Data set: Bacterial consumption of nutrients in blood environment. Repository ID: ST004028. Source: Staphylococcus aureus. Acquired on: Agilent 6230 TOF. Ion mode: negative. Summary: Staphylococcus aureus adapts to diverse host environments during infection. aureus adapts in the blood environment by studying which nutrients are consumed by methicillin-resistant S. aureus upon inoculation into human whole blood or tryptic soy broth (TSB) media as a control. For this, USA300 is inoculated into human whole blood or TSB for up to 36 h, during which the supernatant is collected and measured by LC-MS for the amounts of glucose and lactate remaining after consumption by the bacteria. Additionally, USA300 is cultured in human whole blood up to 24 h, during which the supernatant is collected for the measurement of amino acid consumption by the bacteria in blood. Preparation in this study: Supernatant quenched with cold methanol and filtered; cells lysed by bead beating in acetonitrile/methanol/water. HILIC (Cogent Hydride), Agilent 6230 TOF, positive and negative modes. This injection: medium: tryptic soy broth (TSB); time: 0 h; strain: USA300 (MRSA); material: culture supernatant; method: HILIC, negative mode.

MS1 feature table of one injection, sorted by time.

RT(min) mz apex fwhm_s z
17.23 222.875 6.6e3 8 -
17.30 1021.633 9.4e3 10 -
17.37 240.956 1.0e4 14 -
17.38 111.873 1.0e4 6 -
17.38 137.007 6.8e3 164 -
17.42 192.940 8.8e3 127 -
17.48 154.885 1.0e4 22 -
17.57 237.955 6.6e3 18 -
17.58 222.880 6.3e3 10 -
17.65 90.133 1.2e4 4 -
17.65 296.902 9.8e3 42 -
17.70 237.951 7.0e3 7 -
17.71 90.137 1.2e4 6 -
17.76 209.932 1.1e4 13 -
17.80 239.828 7.6e3 10 -
17.80 246.926 7.5e3 44 -
17.81 154.886 9.0e3 42 -
17.86 111.867 9.8e3 15 -
17.90 170.865 2.0e4 369 -
17.91 209.969 2.4e4 7 -
17.96 237.953 7.0e3 21 -
18.00 90.135 1.3e4 9 -
18.00 240.955 9.0e3 58 -
18.00 212.841 7.7e3 15 -
18.03 209.971 2.3e4 37 -
18.16 192.938 7.8e3 9 -
18.20 357.010 8.1e3 57 -
18.21 172.862 1.2e4 359 -
18.21 1038.009 6.8e3 7 -
18.25 222.873 7.3e3 13 -
18.31 209.932 1.1e4 17 -
18.31 237.954 8.3e3 30 -
18.33 240.951 7.4e3 8 -
18.35 90.136 1.2e4 15 -
18.35 239.830 8.2e3 70 -
18.40 1037.991 7.0e3 15 -
18.43 357.007 9.0e3 99 -
18.50 240.952 7.7e3 8 -
18.51 154.889 8.1e3 8 -
18.53 1021.652 9.0e3 12 -
18.56 237.950 7.1e3 10 -
18.56 212.843 6.7e3 63 -
18.58 1038.000 8.0e3 42 -
18.63 111.865 9.0e3 9 -
18.65 296.902 9.0e3 104 -
18.68 296.906 7.9e3 16 -
18.71 237.953 8.0e3 10 -
18.71 222.875 6.7e3 37 -
18.73 240.951 7.7e3 14 -
18.73 357.012 6.5e3 12 -
18.86 272.954 6.4e3 187 -
18.90 209.972 2.5e4 20 -
18.98 154.887 9.8e3 48 -
19.06 209.932 1.4e4 15 -
19.18 239.829 8.8e3 49 -
19.20 280.830 6.6e3 118 -
19.21 1021.662 9.0e3 23 -
19.30 209.969 2.4e4 29 -
19.31 1037.995 7.7e3 29 -
19.38 90.135 1.3e4 6 -
19.40 246.926 7.3e3 139 -
19.41 154.889 8.2e3 5 -
19.48 154.885 9.4e3 8 -
19.50 1022.781 6.7e3 13 -
19.53 298.890 6.6e3 9 -
19.56 209.971 2.5e4 15 -
19.60 240.951 7.0e3 8 -
19.61 1037.992 7.1e3 7 -
19.68 280.830 7.0e3 44 -
19.70 209.967 2.4e4 5 -
19.73 235.032 6.8e3 297 -
19.86 111.864 8.6e3 6 -
19.96 240.954 8.3e3 22 -
20.10 209.932 1.3e4 19 -
20.11 296.904 7.8e3 5 -
20.13 1021.633 8.8e3 4 -
20.15 237.953 1.0e4 102 -
20.15 280.830 7.9e3 105 -
20.16 1037.992 7.8e3 10 -
20.20 209.971 2.6e4 28 -
20.20 240.953 7.3e3 52 -
20.26 366.920 6.6e3 40 -
20.31 222.873 6.9e3 72 -
20.36 209.971 2.4e4 27 -
20.36 209.933 1.5e4 11 -
20.56 164.919 6.8e3 15 -
20.65 111.867 9.7e3 11 -
20.65 237.954 8.4e3 7 -
20.66 296.906 7.4e3 19 -
20.81 348.928 7.2e3 235 -
20.88 192.941 8.8e3 8 -
20.91 103.973 6.9e3 189 -
20.96 209.933 1.5e4 13 -
21.01 1037.998 7.6e3 24 -
21.01 103.974 6.5e3 7 -
21.11 90.133 1.3e4 24 -
21.13 137.007 6.8e3 84 -
21.16 1021.650 8.6e3 16 -
21.21 366.914 7.0e3 17 -
21.21 222.871 6.4e3 14 -
21.28 90.132 1.3e4 4 -
21.28 296.903 7.8e3 10 -
21.31 164.921 7.1e3 15 -
21.33 192.940 1.0e4 229 -
21.35 1022.797 6.7e3 14 -
21.38 240.953 7.8e3 65 -
21.41 1037.990 7.0e3 9 -
21.55 296.904 8.5e3 22 -
21.58 1038.001 8.2e3 85 -
21.60 91.554 7.2e3 6 -
21.61 348.929 8.5e3 129 -
21.63 111.865 1.0e4 9 -
21.63 137.007 6.7e3 49 -
21.76 489.017 6.9e3 32 -
21.78 63.985 1.1e4 597 -
21.79 111.870 9.5e3 12 -
21.88 1021.642 8.8e3 9 -
21.89 1022.786 7.0e3 6 -
21.94 211.931 7.5e3 233 -
21.99 296.903 8.5e3 16 -
22.04 164.920 6.8e3 5 -
22.08 489.019 6.6e3 21 -
22.09 1022.802 6.7e3 12 -
22.09 1022.612 6.4e3 8 -
22.21 366.920 6.9e3 54 -
22.23 1021.635 9.0e3 13 -
22.24 164.919 6.3e3 14 -
22.26 246.926 6.5e3 85 -
22.31 296.904 8.1e3 14 -
22.36 212.842 7.5e3 138 -
22.43 1021.628 8.3e3 10 -
22.44 209.971 2.7e4 142 -
22.44 1022.793 6.8e3 19 -
22.53 489.018 6.7e3 16 -
22.61 103.973 6.6e3 107 -
22.63 164.918 6.8e3 15 -
22.71 212.842 7.3e3 18 -
22.73 90.133 1.3e4 31 -
22.78 240.953 6.7e3 52 -
22.79 209.933 1.8e4 125 -
22.84 237.952 1.0e4 149 -
22.88 1021.618 9.7e3 7 -
22.88 222.872 6.7e3 9 -
22.89 296.906 8.8e3 49 -
22.94 164.919 6.6e3 7 -
22.94 489.020 6.6e3 11 -
22.94 212.928 6.6e3 31 -
22.98 1021.651 8.3e3 10 -
23.14 222.872 7.4e3 23 -
23.16 1021.629 8.7e3 19 -
23.16 211.931 7.2e3 45 -
23.19 111.859 9.4e3 5 -
23.21 209.966 2.4e4 8 -
23.33 209.972 2.5e4 24 -
23.33 212.841 7.4e3 45 -
23.36 90.136 1.3e4 22 -
23.39 240.954 6.7e3 8 -
23.44 296.902 9.4e3 11 -
23.46 237.951 9.0e3 14 -
23.48 366.919 7.8e3 78 -
23.49 209.934 1.8e4 24 -
23.53 235.032 6.7e3 73 -
23.58 240.954 7.2e3 15 -
23.58 1035.775 6.5e3 15 -
23.61 164.920 7.1e3 29 -
23.61 222.874 6.6e3 34 -
23.74 1022.789 7.4e3 16 -
23.76 209.934 1.6e4 11 -
